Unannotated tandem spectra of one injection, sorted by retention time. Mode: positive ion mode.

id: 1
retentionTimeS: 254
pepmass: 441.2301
msms:
  95.0858: 19
  127.0799: 19
  138.0563: 19
  141.0539: 20
  154.0883: 19
  166.8448: 21
  177.1352: 19
  197.0714: 27
  208.7750: 22
  229.0965: 19
  233.1861: 23
  253.1033: 28
  255.1240: 29
  257.1641: 19
  261.1120: 100
  359.9588: 20
  381.1483: 21
  439.2227: 23

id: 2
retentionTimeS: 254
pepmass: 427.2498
msms:
  47.0274: 41
  123.0785: 90
  125.0955: 41
  155.0723: 52
  161.1255: 42
  167.0324: 42
  168.1135: 45
  177.0525: 83
  180.0952: 42
  187.1250: 41
  195.0497: 43
  199.0835: 42
  217.1631: 45
  227.1298: 63
  241.1297: 42
  388.1529: 42
  413.2176: 43
  425.2489: 100

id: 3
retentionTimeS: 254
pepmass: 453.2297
msms:
  59.9647: 16
  121.0674: 18
  165.9675: 18
  189.0669: 18
  201.1004: 18
  205.9743: 17
  210.0786: 24
  211.0893: 26
  251.1264: 20
  261.1115: 23
  267.1546: 27
  268.1860: 18
  269.1932: 23
  333.1143: 23
  391.2030: 17
  433.2488: 42
  434.2488: 30
  451.2651: 100

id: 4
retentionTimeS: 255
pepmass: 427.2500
msms:
  105.0327: 40
  107.0834: 44
  117.0696: 41
  133.1004: 50
  151.1043: 54
  171.1029: 48
  173.1318: 39
  185.1004: 58
  211.0938: 79
  227.1256: 46
  240.0793: 40
  245.1158: 40
  247.0887: 51
  261.1064: 69
  399.9913: 40
  416.2568: 44
  424.2570: 42
  425.2510: 100

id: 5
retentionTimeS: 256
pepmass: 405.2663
msms:
  97.1023: 21
  107.0875: 23
  125.0957: 31
  126.0999: 18
  151.0377: 11
  153.0921: 17
  171.1026: 100
  179.1064: 10
  189.1108: 19
  217.1436: 65
  227.0744: 11
  227.1290: 52
  245.1373: 72
  246.1379: 12
  277.1808: 11
  369.2311: 12
  387.2356: 29
  388.2351: 13

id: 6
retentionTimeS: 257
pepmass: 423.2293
msms:
  109.1024: 22
  157.1071: 28
  157.8508: 23
  175.1110: 38
  180.9555: 24
  181.0839: 20
  187.1196: 23
  188.0811: 23
  195.0941: 20
  207.0946: 19
  349.1955: 22
  351.1893: 100
  375.1891: 21
  403.2374: 31
  420.2500: 50
  421.2101: 31
  421.2521: 66
  421.3039: 32

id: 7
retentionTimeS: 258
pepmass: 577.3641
msms:
  109.0683: 36
  213.0927: 37
  219.1293: 35
  228.1364: 34
  261.1065: 46
  277.1766: 37
  279.1691: 41
  306.1781: 40
  337.1989: 53
  377.2952: 41
  379.2257: 32
  463.2331: 39
  463.2619: 50
  521.3123: 37
  533.3477: 33
  559.3219: 40
  561.3500: 33
  575.3190: 100

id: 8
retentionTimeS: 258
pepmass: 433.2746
msms:
  109.1026: 56
  121.0643: 66
  129.0558: 45
  133.0262: 59
  147.0779: 44
  157.1021: 62
  167.0691: 60
  173.0577: 69
  182.0566: 61
  183.0570: 47
  191.0999: 61
  208.0727: 100
  227.1254: 52
  235.1054: 68
  365.2032: 43
  377.2268: 48
  431.2046: 67
  431.2591: 52

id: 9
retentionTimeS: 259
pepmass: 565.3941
msms:
  153.0912: 9
  231.1335: 8
  265.1421: 9
  269.1246: 8
  293.1739: 9
  293.2039: 8
  295.1522: 9
  321.1592: 13
  335.1756: 10
  349.1523: 9
  351.1747: 10
  450.2327: 9
  509.3011: 8
  550.3365: 9
  562.2941: 9
  562.3412: 18
  563.2808: 49
  563.3546: 100

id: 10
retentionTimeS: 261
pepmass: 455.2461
msms:
  97.1025: 12
  107.0854: 11
  111.0840: 10
  125.0983: 12
  128.0615: 10
  129.0671: 10
  145.0951: 9
  171.1006: 30
  211.0936: 56
  227.1344: 17
  245.1392: 26
  252.1187: 10
  267.1192: 100
  268.1280: 18
  311.1836: 11
  452.2927: 9
  453.2148: 11
  453.2582: 12

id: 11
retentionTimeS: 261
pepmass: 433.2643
msms:
  91.0540: 8
  97.1019: 22
  107.0831: 16
  108.0887: 8
  125.0962: 44
  135.0803: 8
  137.0954: 6
  153.0896: 13
  171.1011: 69
  172.1052: 6
  189.1126: 14
  227.1282: 96
  228.1300: 9
  229.1328: 7
  245.1383: 100
  246.1422: 15
  397.2249: 14
  415.2318: 12

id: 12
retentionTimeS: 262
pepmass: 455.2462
msms:
  106.8838: 17
  125.0941: 52
  135.0841: 28
  150.0520: 17
  163.1131: 24
  171.1056: 33
  180.0738: 17
  202.1084: 18
  211.0938: 97
  213.0927: 20
  245.1376: 24
  254.0896: 18
  267.1206: 100
  268.1286: 50
  278.1044: 17
  293.1460: 22
  324.2672: 16
  395.2331: 19

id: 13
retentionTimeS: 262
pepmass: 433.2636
msms:
  97.1031: 19
  107.0855: 30
  125.0948: 42
  153.0937: 12
  161.0634: 13
  171.1024: 77
  172.1047: 16
  189.1098: 20
  227.1266: 96
  228.1315: 29
  245.1383: 100
  246.1453: 15
  259.1583: 10
  377.1794: 11
  397.2249: 26
  415.2269: 25
  431.2054: 12
  431.2367: 13

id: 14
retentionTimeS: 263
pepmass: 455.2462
msms:
  135.0764: 30
  159.0758: 41
  163.1157: 35
  171.1021: 39
  175.0893: 31
  193.0994: 40
  211.0921: 100
  211.1262: 47
  227.1270: 32
  245.1408: 31
  251.1250: 32
  267.1196: 57
  268.1208: 38
  275.1067: 46
  285.1230: 45
  293.1649: 34
  383.1594: 54
  437.2217: 34

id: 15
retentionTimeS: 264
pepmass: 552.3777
msms:
  165.1334: 44
  184.0725: 100
  185.0796: 32
  191.1027: 32
  245.1378: 37
  265.1472: 35
  290.2115: 98
  291.2094: 38
  308.2231: 54
  333.1724: 39
  335.1852: 37
  533.2963: 46
  534.3064: 33
  549.2947: 52
  549.3710: 70
  550.2616: 34
  550.2943: 53
  550.3419: 43

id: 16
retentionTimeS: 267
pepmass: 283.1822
msms:
  54.9847: 6
  107.0483: 100
  108.0518: 13
  110.0392: 8
  118.0743: 7
  121.0656: 11
  121.0992: 7
  123.0392: 8
  126.0597: 6
  130.0766: 6
  133.0636: 7
  149.0937: 7
  154.0932: 10
  171.0370: 7
  181.0517: 8
  259.0777: 7
  259.1289: 10
  266.0472: 7

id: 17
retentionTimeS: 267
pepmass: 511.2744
msms:
  93.0683: 36
  137.0603: 37
  143.0840: 45
  181.1164: 54
  184.0723: 49
  191.1034: 44
  206.1912: 38
  267.1187: 44
  267.1588: 36
  311.8513: 35
  323.1573: 100
  333.2012: 44
  381.1791: 42
  435.2693: 66
  452.3023: 38
  508.2173: 35
  509.2738: 39
  509.3047: 70

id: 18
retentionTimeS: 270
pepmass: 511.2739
msms:
  107.0814: 86
  119.0865: 89
  124.9960: 90
  132.9729: 65
  151.0415: 62
  151.1061: 69
  177.0895: 65
  182.0458: 63
  211.1104: 82
  267.1220: 100
  351.2179: 83
  435.2696: 71
  439.2620: 68
  508.2632: 76
  508.2982: 82
  508.3372: 77
  509.2623: 87
  509.3210: 82

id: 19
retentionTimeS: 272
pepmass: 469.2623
msms:
  78.0299: 61
  94.9657: 69
  133.1029: 91
  155.1392: 76
  162.0938: 72
  211.0909: 92
  211.1437: 79
  225.1119: 90
  226.1135: 75
  230.1533: 70
  233.1186: 61
  255.1812: 61
  281.1359: 79
  337.1917: 63
  354.1907: 63
  422.2957: 63
  467.2229: 100
  467.3046: 83

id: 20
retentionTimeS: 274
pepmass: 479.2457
msms:
  47.0492: 30
  105.0712: 40
  109.1026: 40
  121.1005: 30
  123.1011: 31
  131.0879: 33
  133.1014: 31
  163.0751: 45
  195.1025: 34
  214.1274: 42
  246.9076: 33
  249.1517: 35
  351.1870: 38
  419.2402: 35
  465.2509: 54
  476.2720: 43
  477.2444: 49
  477.2866: 100

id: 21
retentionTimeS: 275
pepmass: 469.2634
msms:
  97.1329: 63
  105.0695: 100
  111.1037: 57
  119.0814: 64
  129.0491: 49
  136.1216: 55
  145.1047: 50
  151.0757: 74
  195.0915: 58
  209.0798: 56
  211.0990: 68
  223.1363: 51
  225.1071: 57
  291.0526: 50
  291.1902: 54
  318.1977: 50
  392.3171: 50
  467.2648: 67

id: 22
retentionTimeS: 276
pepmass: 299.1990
msms:
  95.0859: 11
  96.0072: 11
  105.0674: 10
  108.0603: 10
  109.1109: 11
  129.0766: 10
  142.0262: 11
  169.1154: 10
  179.0426: 11
  182.0513: 10
  183.1746: 22
  184.0395: 17
  205.1390: 10
  222.0829: 10
  233.1376: 12
  240.2309: 100
  240.2732: 14
  241.2533: 12

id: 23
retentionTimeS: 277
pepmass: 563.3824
msms:
  107.0854: 26
  147.0779: 32
  179.0731: 27
  307.1815: 26
  323.1846: 26
  333.1747: 28
  335.1766: 21
  337.1237: 21
  351.1794: 23
  421.2553: 30
  447.2687: 58
  448.2776: 29
  449.2563: 42
  507.3419: 24
  545.2989: 33
  545.3483: 55
  548.3704: 30
  561.3352: 100

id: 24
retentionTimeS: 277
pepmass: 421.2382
msms:
  124.9880: 16
  139.0558: 17
  147.0174: 16
  149.0950: 17
  159.0948: 15
  161.1179: 15
  176.9995: 17
  185.1309: 16
  222.1361: 16
  224.1323: 16
  233.1135: 37
  239.1113: 17
  267.1577: 17
  319.1879: 19
  385.7196: 16
  419.2409: 100
  419.2825: 28
  421.2336: 20

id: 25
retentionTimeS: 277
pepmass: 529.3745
msms:
  67.0897: 53
  93.0664: 82
  95.0509: 55
  108.0805: 54
  128.0524: 60
  149.0985: 81
  155.1158: 57
  161.0935: 88
  181.0517: 59
  261.1205: 56
  326.7822: 69
  356.2144: 63
  375.1766: 76
  388.1606: 55
  401.2729: 54
  515.3280: 57
  527.2482: 100
  527.3121: 100

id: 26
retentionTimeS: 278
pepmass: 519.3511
msms:
  105.0706: 41
  135.0782: 36
  163.0369: 44
  193.1168: 39
  205.1252: 36
  251.1028: 30
  261.1335: 40
  317.1775: 39
  319.1450: 32
  321.1912: 30
  335.1822: 38
  345.1861: 30
  363.2312: 39
  375.2261: 29
  445.3176: 43
  499.2701: 33
  517.3112: 100
  517.3732: 36

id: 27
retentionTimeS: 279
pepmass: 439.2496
msms:
  116.0648: 41
  131.0856: 36
  135.1165: 38
  145.1014: 37
  163.1091: 37
  177.0816: 50
  207.0993: 36
  210.0844: 37
  215.0975: 40
  279.1301: 39
  283.0910: 38
  293.1168: 42
  306.1817: 42
  350.2312: 53
  436.2212: 42
  436.2736: 59
  437.2500: 67
  437.2778: 100

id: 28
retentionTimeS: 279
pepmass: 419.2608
msms:
  97.1133: 46
  117.0675: 78
  148.1217: 45
  169.0741: 47
  169.9259: 56
  171.1019: 100
  172.1181: 57
  181.0519: 48
  191.0738: 50
  227.1277: 57
  228.1306: 72
  264.0500: 48
  303.1515: 53
  333.2379: 59
  347.3085: 52
  359.2047: 47
  401.2612: 75
  417.2424: 62

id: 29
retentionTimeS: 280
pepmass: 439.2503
msms:
  94.0764: 75
  105.0696: 74
  119.0864: 88
  127.0262: 75
  135.1189: 78
  137.1071: 71
  148.1121: 88
  151.1209: 71
  163.1111: 76
  179.1013: 85
  189.0834: 72
  207.1406: 79
  208.1349: 74
  221.1535: 75
  274.1130: 88
  314.2338: 83
  436.2563: 100
  437.2619: 82

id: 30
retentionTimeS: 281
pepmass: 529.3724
msms:
  133.0983: 45
  150.1057: 46
  170.1101: 44
  207.1223: 45
  213.1335: 48
  227.1292: 100
  249.1432: 66
  249.2254: 45
  261.1081: 69
  264.1632: 48
  289.1432: 64
  291.1486: 48
  351.2667: 46
  398.7002: 45
  513.2759: 56
  515.2462: 60
  527.2545: 77
  527.3303: 59

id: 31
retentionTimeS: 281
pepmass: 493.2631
msms:
  105.0679: 23
  107.0807: 19
  119.0865: 20
  125.0954: 23
  145.0984: 14
  147.0781: 16
  191.1023: 15
  245.1364: 17
  249.1086: 100
  249.1509: 20
  267.1161: 31
  291.1511: 16
  305.1375: 16
  307.1379: 16
  417.2581: 16
  421.2503: 15
  476.2675: 15
  491.2978: 31

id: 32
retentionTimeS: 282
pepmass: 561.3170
msms:
  97.1016: 39
  105.0695: 35
  117.0697: 39
  125.0942: 53
  133.1024: 40
  162.0863: 43
  171.0962: 53
  227.1257: 73
  231.1290: 36
  305.1830: 38
  335.1854: 36
  379.2238: 41
  421.2580: 54
  441.2152: 37
  447.2725: 42
  448.2772: 37
  541.3008: 37
  559.3231: 100

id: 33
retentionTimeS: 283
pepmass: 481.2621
msms:
  105.0919: 47
  131.0890: 100
  133.0671: 62
  156.0993: 52
  163.1107: 75
  167.0949: 51
  187.1605: 52
  189.1272: 54
  193.0830: 64
  203.1105: 52
  211.0887: 69
  257.0750: 48
  262.2242: 87
  283.1581: 53
  284.0857: 57
  363.1488: 53
  364.2502: 50
  423.2401: 47

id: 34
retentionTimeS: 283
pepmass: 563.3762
msms:
  109.0653: 16
  123.1166: 15
  125.0976: 15
  171.0997: 27
  179.0613: 15
  193.1201: 13
  227.1277: 23
  263.1686: 20
  277.1837: 14
  319.1903: 18
  363.2203: 16
  375.2163: 15
  398.2277: 17
  415.2256: 14
  447.2724: 19
  503.3026: 14
  505.3030: 17
  561.3380: 100

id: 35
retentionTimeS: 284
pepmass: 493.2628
msms:
  123.0799: 52
  131.0847: 60
  151.1134: 55
  183.1011: 65
  189.1325: 62
  219.1374: 45
  246.1518: 49
  249.1074: 100
  251.1375: 63
  267.1158: 50
  292.1152: 42
  305.1353: 85
  306.1392: 39
  323.1456: 68
  347.1897: 41
  419.2787: 40
  475.2190: 46
  491.2610: 67

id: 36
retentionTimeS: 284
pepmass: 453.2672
msms:
  111.0659: 23
  123.1673: 23
  134.0771: 27
  145.1037: 40
  163.1119: 23
  209.1112: 23
  211.0915: 34
  227.1222: 34
  249.2126: 25
  267.1448: 23
  293.2174: 26
  304.1528: 26
  352.1801: 22
  383.2074: 25
  434.2860: 34
  451.2036: 25
  451.2655: 100
  451.3062: 26

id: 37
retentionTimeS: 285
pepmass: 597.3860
msms:
  127.0746: 38
  155.1067: 41
  165.0908: 45
  171.0943: 40
  205.1183: 32
  209.0775: 36
  283.1110: 36
  333.2014: 33
  353.2333: 71
  354.2311: 44
  377.1831: 34
  387.1926: 31
  409.2537: 63
  421.2345: 37
  449.2837: 33
  537.2983: 33
  595.2714: 49
  595.3389: 100

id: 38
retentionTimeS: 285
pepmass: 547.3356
msms:
  125.0955: 32
  171.1008: 31
  172.1091: 31
  181.0783: 30
  182.9539: 23
  207.1117: 37
  209.0796: 24
  223.0899: 25
  227.1310: 25
  245.1384: 41
  295.1650: 31
  319.1812: 23
  333.1663: 25
  347.1846: 29
  433.2519: 29
  529.2714: 25
  545.2521: 23
  545.3477: 100

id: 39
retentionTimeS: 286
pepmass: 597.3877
msms:
  119.0876: 28
  148.8631: 24
  165.0905: 21
  181.0883: 28
  211.1000: 24
  241.1217: 23
  308.1855: 24
  349.2016: 22
  351.1742: 22
  353.2228: 39
  379.2045: 24
  407.2538: 30
  409.2550: 35
  456.2242: 21
  580.3535: 21
  594.3370: 30
  594.4029: 26
  595.3404: 100

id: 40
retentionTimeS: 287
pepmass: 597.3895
msms:
  99.0432: 40
  111.0827: 43
  125.0940: 42
  161.0957: 43
  191.0997: 32
  211.0943: 33
  227.1201: 36
  329.1755: 39
  335.2243: 35
  337.2044: 33
  351.1844: 31
  408.2381: 31
  409.2596: 39
  480.2425: 36
  579.3102: 35
  579.3506: 36
  594.3262: 33
  595.3383: 100

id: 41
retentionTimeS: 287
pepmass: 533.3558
msms:
  125.0933: 43
  157.0887: 38
  161.0985: 35
  163.0777: 33
  165.1333: 32
  184.0754: 48
  191.0994: 29
  213.1139: 32
  267.1539: 45
  275.1672: 32
  277.1756: 31
  309.1588: 31
  335.1813: 46
  417.2239: 30
  417.2635: 31
  515.2611: 31
  531.2870: 100
  531.3357: 33

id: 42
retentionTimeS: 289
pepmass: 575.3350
msms:
  125.0953: 36
  158.0898: 27
  171.1033: 30
  199.0994: 28
  213.1129: 72
  227.1291: 100
  228.1332: 25
  361.2016: 22
  363.2104: 35
  369.1912: 32
  377.1907: 24
  401.2151: 39
  419.2421: 29
  435.2517: 23
  461.2509: 28
  521.2637: 23
  557.2975: 27
  573.3032: 36

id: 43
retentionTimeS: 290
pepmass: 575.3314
msms:
  91.0535: 26
  111.0803: 39
  125.0979: 58
  143.0704: 30
  153.0874: 24
  157.0862: 31
  171.1015: 60
  199.0944: 26
  213.1095: 52
  227.1280: 100
  237.0863: 24
  319.2198: 24
  369.1896: 32
  383.2081: 32
  387.1994: 69
  397.2222: 27
  573.3057: 29
  573.3346: 43

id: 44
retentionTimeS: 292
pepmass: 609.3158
msms:
  105.0653: 38
  123.0798: 41
  125.0968: 39
  193.1173: 43
  195.1009: 41
  209.0778: 90
  213.1186: 44
  219.1469: 40
  223.1317: 34
  253.1057: 34
  352.2172: 37
  353.2408: 34
  370.1985: 34
  421.1759: 55
  424.1978: 39
  606.4097: 35
  607.2982: 66
  607.3578: 100

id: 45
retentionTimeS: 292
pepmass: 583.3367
msms:
  107.0888: 26
  139.0731: 22
  171.1080: 30
  211.0952: 73
  277.2230: 25
  377.2335: 22
  395.2008: 58
  396.2125: 29
  401.2161: 24
  407.2372: 29
  409.2190: 100
  410.2200: 25
  423.2025: 39
  437.2140: 25
  563.3528: 22
  565.3162: 25
  580.3552: 46
  581.3271: 78

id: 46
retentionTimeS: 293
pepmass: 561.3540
msms:
  125.0961: 98
  157.0844: 94
  171.1004: 100
  213.1107: 70
  227.1283: 70
  245.1353: 66
  293.1807: 41
  335.1789: 45
  355.2164: 55
  363.2162: 41
  369.2207: 37
  373.2211: 80
  387.2374: 60
  401.2143: 48
  415.2289: 45
  525.3034: 34
  526.3112: 36
  559.3276: 72

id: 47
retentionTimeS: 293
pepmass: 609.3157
msms:
  95.0859: 67
  125.0904: 74
  133.1014: 57
  153.0920: 74
  180.0739: 72
  182.8168: 53
  191.1119: 88
  203.1019: 57
  209.1225: 73
  211.0928: 98
  227.1293: 57
  248.1277: 66
  281.1437: 54
  301.1742: 66
  353.2222: 59
  419.2344: 74
  421.1800: 57
  607.3555: 100

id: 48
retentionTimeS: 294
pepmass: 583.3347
msms:
  107.0824: 42
  119.0850: 36
  157.0886: 33
  191.1053: 35
  213.1137: 36
  249.0998: 39
  290.1886: 35
  323.1843: 34
  325.2005: 33
  341.1985: 40
  395.2006: 69
  409.2220: 52
  410.2212: 33
  438.2168: 40
  563.3477: 53
  569.2917: 41
  580.3652: 37
  581.3353: 100

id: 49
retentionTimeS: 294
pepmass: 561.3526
msms:
  109.1028: 27
  125.0966: 63
  139.0700: 23
  171.1022: 31
  193.1180: 27
  213.1135: 41
  227.1280: 61
  245.1376: 34
  265.1757: 22
  307.1404: 28
  319.1890: 36
  337.1627: 22
  363.2174: 33
  375.2126: 27
  419.2362: 24
  445.2595: 27
  503.2945: 24
  559.3245: 100

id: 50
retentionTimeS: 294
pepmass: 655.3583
msms:
  115.0495: 26
  121.0652: 27
  133.0992: 26
  147.0780: 30
  171.1000: 31
  175.1435: 30
  337.1964: 25
  351.2181: 24
  410.2458: 25
  423.2406: 32
  437.2096: 32
  455.2236: 30
  467.2275: 33
  468.2172: 25
  593.3262: 42
  610.3361: 25
  652.3680: 30
  653.3608: 100

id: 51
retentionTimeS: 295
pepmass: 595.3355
msms:
  133.1006: 48
  171.1031: 46
  195.0969: 47
  207.1123: 46
  209.0775: 92
  271.1674: 51
  279.1588: 58
  309.1569: 46
  353.1881: 65
  377.1902: 49
  395.1895: 50
  407.2039: 61
  409.2266: 52
  435.1969: 67
  563.3450: 44
  577.3789: 46
  579.3346: 58
  593.3303: 100

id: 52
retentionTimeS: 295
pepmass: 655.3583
msms:
  123.0834: 48
  125.0939: 54
  161.0964: 49
  189.1618: 48
  193.1188: 39
  211.0908: 47
  251.1439: 37
  267.1335: 45
  340.1764: 47
  343.2132: 44
  349.1979: 40
  437.2303: 44
  467.2184: 59
  468.2303: 38
  652.3096: 46
  652.4197: 42
  653.3438: 100
  653.3918: 72

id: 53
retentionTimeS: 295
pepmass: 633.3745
msms:
  125.0957: 57
  171.1015: 100
  227.1305: 70
  245.1399: 55
  265.1384: 71
  305.1846: 52
  321.2038: 62
  333.1680: 55
  333.2004: 65
  335.1872: 79
  359.1481: 55
  361.1896: 59
  377.1909: 66
  395.2103: 59
  415.2397: 56
  596.3127: 55
  630.9844: 67
  631.3542: 75

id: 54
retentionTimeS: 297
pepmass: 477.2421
msms:
  95.1168: 35
  103.0570: 31
  111.0806: 32
  125.0948: 47
  148.0369: 31
  184.0718: 30
  195.1330: 35
  224.1670: 29
  253.1173: 28
  281.1436: 32
  317.1707: 47
  335.1728: 39
  377.1522: 28
  405.1966: 100
  405.2291: 42
  406.1984: 34
  475.2810: 50
  475.2911: 35

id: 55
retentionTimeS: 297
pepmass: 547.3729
msms:
  97.1019: 46
  107.0834: 32
  125.0960: 33
  159.0791: 28
  171.1053: 27
  179.1030: 27
  193.1200: 28
  217.1393: 24
  227.1244: 40
  267.1577: 28
  293.2072: 25
  303.1582: 26
  347.1737: 26
  369.2277: 53
  387.2372: 60
  420.2585: 25
  544.2861: 25
  545.3417: 100

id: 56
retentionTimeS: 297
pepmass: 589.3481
msms:
  97.1012: 12
  111.0799: 18
  121.0643: 12
  125.0958: 37
  153.0922: 25
  157.0856: 30
  171.1021: 68
  213.1123: 66
  227.1276: 100
  228.1308: 20
  245.1374: 13
  379.2147: 13
  383.2065: 52
  397.2168: 24
  401.2142: 80
  415.2298: 28
  571.3127: 13
  587.3871: 14

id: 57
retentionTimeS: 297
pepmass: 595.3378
msms:
  105.0714: 22
  121.0642: 17
  161.0939: 15
  165.0915: 14
  196.1064: 18
  209.0692: 14
  249.1488: 14
  251.1278: 14
  253.1521: 14
  299.1414: 14
  307.1984: 14
  351.2161: 25
  377.2176: 15
  392.2092: 14
  465.2552: 24
  592.3170: 18
  593.3225: 41
  595.3434: 100

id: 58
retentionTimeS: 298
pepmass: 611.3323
msms:
  97.1022: 11
  107.0876: 16
  111.0821: 14
  125.0962: 33
  153.0866: 14
  157.0845: 11
  163.1117: 14
  171.1031: 11
  172.1042: 13
  197.0783: 42
  211.0920: 41
  227.1276: 20
  251.1237: 12
  401.2119: 12
  423.1998: 100
  424.2034: 27
  437.2137: 76
  609.3273: 21

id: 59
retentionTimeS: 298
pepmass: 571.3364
msms:
  107.0856: 36
  121.1211: 29
  125.0981: 40
  167.1031: 33
  171.1031: 41
  203.1029: 29
  205.1104: 29
  209.1227: 38
  223.1747: 25
  227.1291: 45
  228.8548: 26
  249.1414: 40
  249.1792: 30
  261.1902: 33
  273.2047: 27
  419.2453: 27
  569.3318: 100
  571.3311: 27

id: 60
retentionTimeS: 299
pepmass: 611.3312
msms:
  121.1009: 47
  171.1010: 48
  189.1094: 49
  211.0931: 100
  227.1289: 45
  229.1467: 49
  267.1558: 58
  277.1368: 48
  307.1949: 48
  411.1967: 43
  423.1964: 93
  423.4117: 42
  437.2067: 62
  439.2254: 42
  608.3383: 45
  608.3804: 52
  609.3233: 86
  609.3693: 88

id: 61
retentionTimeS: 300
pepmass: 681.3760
msms:
  111.0779: 54
  121.0986: 53
  151.0757: 57
  165.0939: 46
  173.1333: 54
  184.0720: 88
  211.1105: 43
  227.1277: 40
  267.1264: 39
  293.1595: 50
  393.2154: 45
  435.2078: 49
  493.2425: 78
  664.3782: 44
  679.3255: 76
  679.3802: 47
  679.3901: 79
  679.4561: 100

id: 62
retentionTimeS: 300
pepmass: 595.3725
msms:
  123.0423: 39
  167.0349: 43
  211.0940: 46
  265.1011: 62
  267.1580: 46
  309.1713: 37
  335.2372: 36
  348.1749: 39
  353.2325: 67
  363.2043: 57
  377.2013: 46
  379.2136: 38
  407.2307: 68
  409.2222: 74
  435.2346: 38
  437.2123: 63
  495.2546: 54
  593.3194: 100

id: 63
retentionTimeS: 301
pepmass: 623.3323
msms:
  111.0811: 21
  125.0948: 19
  171.1035: 20
  205.0771: 18
  209.0776: 100
  211.0901: 19
  239.0915: 16
  293.1391: 15
  305.1469: 18
  381.1916: 15
  435.1993: 43
  436.1998: 32
  437.2146: 39
  438.2158: 30
  619.3666: 15
  620.3840: 22
  621.3082: 23
  621.3777: 26

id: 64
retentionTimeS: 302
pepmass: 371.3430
msms:
  207.1260: 2
  211.2058: 3
  268.2639: 100
  269.2664: 22
  270.2681: 6

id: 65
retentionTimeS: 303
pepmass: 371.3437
msms:
  95.0510: 3
  95.0887: 2
  100.1208: 2
  109.1017: 5
  110.9905: 3
  123.1177: 3
  148.9684: 2
  174.0541: 3
  179.0825: 3
  195.0692: 4
  211.2025: 10
  235.1489: 2
  244.9491: 3
  267.1222: 3
  268.1953: 3
  268.2628: 100
  269.2686: 15
  270.2690: 3

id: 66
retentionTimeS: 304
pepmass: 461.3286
msms:
  119.0871: 59
  128.0607: 72
  135.0793: 44
  143.0852: 45
  145.1131: 46
  160.0898: 44
  173.1345: 47
  175.1058: 45
  191.1055: 52
  199.1354: 45
  218.1149: 45
  230.0598: 47
  241.0711: 47
  245.1328: 60
  405.7510: 52
  443.2682: 45
  458.3171: 50
  459.2677: 100

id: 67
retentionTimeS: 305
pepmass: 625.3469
msms:
  125.0957: 16
  153.0894: 7
  171.1021: 10
  175.1104: 6
  211.0948: 42
  213.0979: 9
  227.1284: 16
  261.1484: 7
  337.2313: 6
  351.1772: 6
  415.2344: 11
  437.2158: 100
  438.2155: 15
  439.2200: 11
  455.2220: 11
  485.2349: 6
  623.3047: 13
  623.3739: 9

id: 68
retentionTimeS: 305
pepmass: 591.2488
msms:
  137.0599: 100
  146.0368: 15
  158.0714: 15
  161.0567: 17
  171.0796: 16
  171.1055: 17
  175.0765: 17
  177.0530: 16
  189.0917: 35
  190.0244: 14
  201.0569: 17
  203.1086: 31
  205.0483: 55
  227.1331: 15
  247.0607: 27
  571.3263: 16
  589.2990: 15
  589.3335: 25

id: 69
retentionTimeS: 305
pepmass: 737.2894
msms:
  121.0643: 61
  125.0985: 45
  145.1012: 44
  161.0928: 55
  165.0926: 61
  177.0573: 86
  227.1255: 42
  239.0852: 47
  251.1271: 50
  291.1917: 40
  397.2242: 45
  409.2185: 49
  543.1945: 64
  544.2132: 56
  561.3423: 46
  734.4425: 56
  735.3549: 90
  735.3940: 100

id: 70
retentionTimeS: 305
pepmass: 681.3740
msms:
  135.1211: 41
  147.0829: 35
  151.1111: 33
  163.1081: 38
  177.0574: 33
  184.0722: 45
  211.0900: 47
  227.1293: 65
  267.1189: 100
  437.2088: 75
  493.2388: 94
  511.3204: 35
  563.3527: 34
  678.3912: 39
  679.3303: 35
  679.3474: 37
  679.3909: 60
  679.4524: 56

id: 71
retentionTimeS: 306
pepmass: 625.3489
msms:
  97.1014: 6
  107.0873: 7
  119.0844: 5
  125.0964: 32
  135.0791: 6
  147.0798: 6
  155.1046: 5
  171.1009: 23
  193.1217: 5
  211.0930: 50
  212.1004: 14
  227.1274: 24
  250.1146: 5
  415.2324: 9
  437.2139: 100
  438.2191: 33
  439.2197: 11
  623.3422: 6

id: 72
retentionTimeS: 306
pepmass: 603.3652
msms:
  97.1012: 8
  107.0859: 12
  125.0957: 36
  126.0981: 7
  153.0907: 26
  171.1015: 65
  189.1133: 10
  227.1288: 100
  228.1308: 16
  245.1379: 10
  305.1749: 7
  379.2112: 16
  397.2230: 49
  398.2260: 17
  415.2334: 42
  416.2331: 11
  567.3163: 16
  585.3215: 10

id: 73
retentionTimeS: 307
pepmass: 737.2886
msms:
  169.0897: 44
  184.0736: 45
  189.0867: 45
  267.1193: 63
  289.1694: 46
  291.1544: 45
  323.1772: 50
  349.1439: 41
  351.2153: 80
  353.2280: 49
  363.2010: 51
  397.2225: 55
  549.3054: 48
  579.3360: 67
  619.3591: 53
  735.4102: 61
  735.4514: 100
  735.4651: 53

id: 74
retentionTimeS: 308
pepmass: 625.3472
msms:
  121.1018: 11
  125.0954: 24
  171.1042: 23
  193.0858: 10
  211.0941: 30
  227.1298: 20
  229.0838: 10
  251.1188: 10
  276.1482: 10
  343.2833: 9
  397.2166: 10
  415.2377: 12
  435.2268: 9
  437.2129: 100
  438.2201: 48
  529.2917: 10
  604.3407: 9
  623.3382: 20

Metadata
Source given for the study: LapTop
Acquired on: maXis
Study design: 47 runs from 96-well plate positions, measured on a maXis instrument.
Title: LapTop v2
Repository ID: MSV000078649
